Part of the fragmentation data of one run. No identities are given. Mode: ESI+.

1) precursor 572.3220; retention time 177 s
83.0834 5
95.0589 5
104.1094 10
136.0687 15
166.0630 5
237.2266 10
262.0642 27
266.0951 5
285.2636 10
344.0838 10
354.6989 10
362.1059 29
549.4989 30
572.3140 100

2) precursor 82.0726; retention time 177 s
40.0197 20
41.0244 20
42.0387 17
44.9891 17
47.0627 17
47.9451 17
50.9520 17
52.0290 40
53.0242 20
53.9234 17
54.0431 100
54.9041 17
55.0447 17
69.9338 20

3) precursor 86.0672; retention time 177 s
41.0388 43
42.0378 50
44.0132 43
47.0723 43
48.0405 43
50.9350 43
52.0341 43
53.0723 43
53.9182 43
54.0359 50
54.9895 43
56.0482 100
56.9885 43
58.0747 50

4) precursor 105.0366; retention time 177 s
43.9768 12
45.9072 12
46.0129 12
48.9281 12
50.0154 15
51.0233 44
51.9439 12
53.0415 15
53.9636 12
54.0845 12
55.0187 12
56.9588 12
58.0704 15
77.0385 100

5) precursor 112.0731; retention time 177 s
42.0332 33
52.0179 33
54.0442 67
55.0489 67
56.0492 67
56.9948 33
61.0814 33
67.0299 33
71.0429 33
77.0409 33
82.0757 67
83.0603 33
84.0804 100
95.0260 100

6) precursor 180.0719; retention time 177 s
45.0334 2
53.0385 11
55.0572 2
77.0409 61
105.0349 100

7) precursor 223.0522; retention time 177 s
53.0426 25
67.9837 50
77.0409 50
81.0249 25
98.9776 25
105.0349 75
107.0741 25
120.0889 25
121.0317 25
132.0561 25
147.0506 25
149.0273 100
150.0705 25
179.0555 75

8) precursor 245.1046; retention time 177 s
44.0635 8
53.0027 8
58.9994 8
69.0586 8
70.0666 33
75.0288 8
85.0121 33
102.0405 100
110.0672 33
113.0313 33
116.0741 41
142.0360 33
156.0566 16
221.1340 16

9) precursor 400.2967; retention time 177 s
50.0681 50
58.0608 50
78.8849 50
85.0095 50
133.0674 100
143.8507 50
152.0465 50
156.1918 50
172.8350 50
182.9066 50
207.1027 50
209.9561 50
254.2358 50
328.9794 100

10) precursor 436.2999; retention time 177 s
44.0495 100
183.1823 20
204.2206 20
215.1026 20
242.0059 20
279.2053 17
282.9918 17
285.1425 17
326.0190 20
331.9019 20
357.0823 20
414.9375 20
421.8019 20
429.2786 20

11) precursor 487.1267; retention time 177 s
99.0587 20
104.1108 16
151.0569 55
155.0312 32
184.0870 23
185.0473 33
213.0217 16
258.0730 16
311.0756 38
339.0708 49
341.3207 100
384.1053 16
414.1106 16
482.3489 22

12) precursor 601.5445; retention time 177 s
62.9328 8
65.9778 8
95.0877 17
97.1004 8
109.0903 8
121.1059 17
123.1217 8
151.0621 17
163.1527 8
227.9952 8
228.2011 8
346.0207 17
384.1025 17
601.5412 100

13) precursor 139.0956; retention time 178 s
42.0332 4
43.0655 5
45.0429 4
50.0502 4
50.9580 4
52.0057 4
52.9484 4
66.0349 30
82.0732 14
93.0472 100
110.0598 5
121.0425 24
123.0952 9
124.9514 5

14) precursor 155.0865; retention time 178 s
40.0188 3
42.0342 3
67.0334 18
68.0521 7
69.0609 7
70.0678 50
82.0668 77
83.0731 7
93.0459 7
100.0782 66
109.0771 100
121.0441 7
126.1577 7
128.0733 10

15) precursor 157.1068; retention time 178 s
43.0535 11
55.0458 11
57.8917 11
58.9940 11
68.0011 11
69.0434 11
74.9339 100
75.9421 11
76.0573 11
82.0757 11
98.9734 21
100.0796 32
109.0801 21
130.0707 32

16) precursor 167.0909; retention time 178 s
53.0395 8
65.0406 8
67.0552 16
74.9326 8
82.0745 16
93.0581 8
94.0708 20
95.0507 8
109.0830 12
110.0672 100
113.0014 12
122.0636 29
149.0753 20
150.0602 24

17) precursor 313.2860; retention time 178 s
41.9904 50
57.0702 100
82.0643 50
83.0859 100
91.0530 100
102.0249 50
109.1021 100
110.0672 50
111.0661 50
144.0479 50
149.0222 50
159.8221 50
181.0998 50
190.9008 50

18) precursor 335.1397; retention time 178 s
43.9032 25
56.0524 25
61.0111 25
72.0819 13
81.0464 13
84.0469 38
98.0625 38
98.9035 25
102.0632 25
104.0563 99
116.0741 25
144.0699 100
146.0689 68
162.0793 63

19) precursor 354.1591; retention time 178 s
130.0675 68
134.0646 17
150.0602 100
152.0760 91
163.0917 32
181.0979 21
207.0845 25
225.0952 73
249.1124 36
267.1230 31
275.1295 39
281.1389 43
292.1550 19
293.1383 35

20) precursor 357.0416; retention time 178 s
130.0787 50
131.0615 25
150.0619 75
152.0742 75
190.0087 50
225.0952 75
249.1169 50
267.1208 50
273.0309 50
275.1202 50
281.1342 75
293.1503 50
296.1295 50
315.0292 100

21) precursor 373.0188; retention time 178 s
45.9338 12
120.8679 12
136.0638 61
137.0689 24
192.0306 12
197.9888 24
205.9817 100
224.1726 12
225.1500 12
232.1734 12
238.0259 12
253.0048 12
285.0310 12
331.0192 37

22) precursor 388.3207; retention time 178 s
45.0353 6
57.0691 6
60.0860 6
71.0879 19
72.0831 6
81.0679 6
85.0315 100
86.0975 6
101.0633 13
111.0469 25
129.0581 58
144.1104 13
145.0533 25
147.0711 13

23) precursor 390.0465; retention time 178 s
41.9467 2
46.0596 2
71.0891 2
86.0936 2
101.0633 2
107.0596 2
129.0549 3
136.0670 11
205.9858 43
223.9959 3
288.9952 3
331.0090 100
349.0179 3
373.0177 18

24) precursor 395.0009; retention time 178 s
105.1098 5
136.0375 5
137.0705 5
141.9757 5
185.7917 5
205.9918 10
218.1701 5
223.9938 5
227.9719 10
331.0116 20
335.9596 10
376.9883 41
378.2719 10
395.0033 100

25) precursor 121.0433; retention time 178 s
41.0631 33
41.9986 33
43.0221 29
43.9656 29
46.9615 29
48.0464 29
49.9737 29
59.9967 33
65.0337 33
66.0338 33
81.0477 67
89.9900 33
93.0499 100
121.0410 33

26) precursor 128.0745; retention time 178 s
41.0388 67
42.0351 33
43.0203 33
44.0178 33
46.9789 33
55.0552 67
59.0652 33
66.0349 33
68.0509 67
69.0422 33
70.0666 67
74.1052 33
85.0795 67
86.0649 100

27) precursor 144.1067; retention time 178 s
43.0396 33
45.0296 33
55.0583 100
56.0355 33
57.0426 33
57.9719 33
58.9756 33
68.0497 33
70.0678 100
72.0831 67
84.0443 33
88.8988 67
98.0611 67
102.9725 67

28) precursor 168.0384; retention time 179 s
41.0379 12
43.0184 25
44.0505 57
45.0362 12
53.0426 12
67.0575 31
68.0555 12
94.0667 84
106.0672 18
108.0126 31
122.0620 73
126.0235 58
150.0584 100
151.0569 25

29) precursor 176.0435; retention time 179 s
43.0184 8
44.0514 12
46.9981 8
58.9961 96
70.0678 12
74.9314 12
76.9299 8
81.0603 8
84.0456 100
85.0134 8
86.0062 46
86.9931 21
112.0294 16
130.0691 12

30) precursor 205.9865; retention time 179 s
44.0533 50
56.9683 25
58.9972 50
73.0288 25
76.0854 25
82.0452 25
83.0001 100
84.0495 25
86.0649 50
86.9957 25
90.0234 25
105.0233 25
111.0054 50
112.0101 25

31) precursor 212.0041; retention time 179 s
40.0668 33
45.0334 100
68.0126 33
74.9338 67
76.9275 67
77.0385 33
83.0014 33
86.0036 67
86.9931 33
89.0513 33
95.0493 33
98.9803 33
104.0663 33
117.9577 67

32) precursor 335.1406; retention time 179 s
50.0114 12
55.0416 12
56.0492 47
61.0122 12
73.9505 12
84.0482 47
86.0102 12
98.0666 24
102.0604 35
104.0534 100
110.9166 24
144.0665 73
146.0706 35
162.0828 59

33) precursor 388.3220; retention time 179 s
60.0805 7
69.0703 4
72.0831 4
85.0302 100
89.0645 4
101.0605 9
111.0454 11
129.0581 28
133.0933 4
145.0600 9
162.0864 4
191.1863 4
209.1992 4
388.3199 42

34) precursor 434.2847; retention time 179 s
40.0393 33
44.0505 67
59.0598 100
69.0679 33
85.0302 33
113.8605 33
129.0613 33
131.1242 33
141.8367 33
145.0397 33
152.0430 33
164.8409 33
191.9683 33
388.3282 67

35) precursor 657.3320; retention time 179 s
104.1050 50
116.0832 50
136.0605 50
197.7772 50
267.2172 50
371.0686 50
414.2964 50
476.2691 50
502.3207 50
503.3071 50
504.3260 50
518.2699 50
530.7774 50
657.3279 100

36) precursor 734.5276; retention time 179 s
51.9976 9
71.0879 9
81.0730 9
124.8493 9
136.0605 9
145.0753 9
149.9930 18
152.1886 9
184.0755 26
185.0817 9
189.1804 9
211.8418 9
311.2639 18
549.5118 100

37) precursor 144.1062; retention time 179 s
42.9235 50
43.9638 43
56.0481 50
57.0351 50
58.9810 50
70.0666 100
71.0121 50
72.0819 100
74.0617 50
95.0616 50
98.0708 50
102.9696 100
112.1410 50
129.0645 50

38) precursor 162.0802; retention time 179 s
43.0193 13
46.0663 13
49.9528 13
60.0827 13
73.0793 13
80.0412 13
90.0487 13
92.0521 13
93.0323 13
102.0987 27
103.0424 13
107.0683 40
117.0482 27
134.0728 100

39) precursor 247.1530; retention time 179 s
60.0838 26
91.0557 4
98.0625 4
115.0604 4
117.0741 5
118.0676 32
126.0472 4
136.0686 10
142.0728 4
143.0797 4
144.0850 31
146.0655 100
170.0674 14
188.0783 36

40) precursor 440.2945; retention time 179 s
44.0523 49
62.0595 16
126.0614 16
127.0859 16
175.1262 16
184.0831 16
206.0382 16
217.0982 16
225.1922 16
226.0302 16
239.0873 16
240.2796 16
241.1714 16
299.2721 100

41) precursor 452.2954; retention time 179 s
44.0495 54
62.0617 13
83.0872 2
95.0904 2
97.1059 2
123.1201 2
129.1076 2
135.1211 2
155.0190 2
216.0662 4
237.2286 3
280.2794 6
311.2714 100
391.2304 2

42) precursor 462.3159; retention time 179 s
44.0505 28
55.0541 7
62.0617 7
73.0480 7
78.9211 7
147.0591 7
155.0155 14
167.0840 14
173.0235 7
182.0523 7
280.2630 14
311.2689 100
341.0299 35
429.1038 14

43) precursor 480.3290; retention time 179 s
44.0505 68
62.0606 10
81.0704 1
83.0872 1
95.0890 1
142.0293 1
155.0155 4
173.0272 1
198.0560 1
216.0724 1
265.2657 4
308.3105 6
339.3011 100
419.2772 2

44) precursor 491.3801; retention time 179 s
62.0639 5
63.0756 5
86.0962 8
104.1094 13
105.1127 5
155.0155 5
184.0812 45
265.2611 8
308.3105 8
339.3036 100
419.2772 5
430.1904 5
431.2316 5
432.2332 20

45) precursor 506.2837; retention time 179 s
86.1001 25
104.1122 100
115.9137 25
172.0304 25
180.9957 25
184.0850 50
184.2032 25
186.9697 25
189.1012 25
217.9563 25
447.2242 50
448.0806 50
448.2740 50
491.3289 50

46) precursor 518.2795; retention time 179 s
60.0076 14
89.9180 7
94.8713 7
104.1079 14
136.0686 28
159.0696 14
268.1024 14
281.0187 14
447.1945 14
457.2179 100
459.2636 21
463.7591 14
475.2299 28
518.2763 28

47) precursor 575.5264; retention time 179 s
69.0679 7
81.0692 11
83.0910 7
93.0703 7
95.0931 7
97.1018 7
121.1075 11
137.1380 7
149.1302 7
237.2351 11
265.2611 11
397.9331 7
457.2269 11
575.5256 100

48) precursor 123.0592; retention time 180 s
40.0197 3
41.0262 16
42.0342 46
53.0395 10
78.0346 31
79.0410 3
80.0512 100
81.0464 3
82.0515 3
87.0337 3
96.0452 3
98.9789 3
106.0296 10
123.0609 9

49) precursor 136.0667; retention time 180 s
55.0301 2
65.0156 4
66.0223 1
67.0299 9
77.0187 2
80.0525 1
82.0414 2
91.0571 1
92.0265 23
94.0395 14
95.0589 1
109.0536 4
119.0378 100
136.0638 42

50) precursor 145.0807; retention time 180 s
49.0028 7
54.9864 20
62.9305 26
68.0138 7
71.9555 7
76.0180 7
91.0557 26
97.0810 7
98.9761 20
106.1425 7
117.0604 13
118.0676 100
128.0574 20
145.0820 20

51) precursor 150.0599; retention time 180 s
41.0388 11
42.0396 11
44.0486 11
45.0372 11
46.9866 11
48.0055 11
53.0405 11
65.0383 21
67.0541 53
70.0666 21
81.0363 21
94.0681 100
118.0646 21
150.0584 21

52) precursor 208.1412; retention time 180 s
57.0341 9
58.0661 48
59.0750 14
60.0816 45
79.0547 29
84.9991 9
103.0581 100
105.0723 9
107.0494 74
108.0813 9
120.0858 9
131.0518 57
192.1416 14
193.1540 23

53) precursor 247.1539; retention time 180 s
60.0816 26
91.0557 3
103.0581 2
115.0574 3
117.0726 2
118.0676 33
132.0803 2
136.0621 7
142.0695 6
143.0763 7
144.0833 33
146.0655 100
170.0656 8
188.0764 28

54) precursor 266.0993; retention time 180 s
44.0495 1
45.0344 2
58.0672 1
73.0252 2
87.0455 2
98.9775 2
103.0566 2
104.9355 2
107.0494 2
119.0362 2
136.0654 100
137.0639 6
164.0623 2
208.1415 3

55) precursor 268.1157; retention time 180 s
119.0378 1
136.0654 100

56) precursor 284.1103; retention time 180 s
73.0288 1
119.0393 1
136.0654 100
148.0647 2
176.0592 1
266.0950 2

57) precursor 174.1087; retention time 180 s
44.0523 5
69.0714 18
86.1001 41
117.0619 5
128.0558 5
130.0675 100
132.0851 9
137.9869 5
139.9850 5
145.1091 5
146.0706 5
154.1174 5
156.0689 5
157.0871 9

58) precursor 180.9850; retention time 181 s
54.9864 6
56.9672 1
71.9531 6
98.9775 100

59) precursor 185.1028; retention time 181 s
52.0270 2
54.0421 4
54.9895 4
58.0693 5
58.9821 4
71.9543 4
74.9326 4
75.9421 4
82.0719 34
84.0031 4
98.9775 35
102.9725 16
110.0672 100
112.0056 4

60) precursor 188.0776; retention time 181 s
72.0819 32
83.0641 21
91.0597 21
102.9696 21
110.0686 32
115.0604 21
117.0741 21
118.0707 100
142.0745 21
143.0831 21
144.0850 21
146.0604 43
160.0869 21
161.9004 21

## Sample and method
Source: Homo sapiens
Mass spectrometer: ABI Sciex 6600 TripleTOF
Sample: material: breast cancer cells; strain: MCF-7; genotype: wild type; chromatography: Reversed phase; ACQUITY UPLC BEH Amide (100 x 2.1mm,1.7um)
Dataset: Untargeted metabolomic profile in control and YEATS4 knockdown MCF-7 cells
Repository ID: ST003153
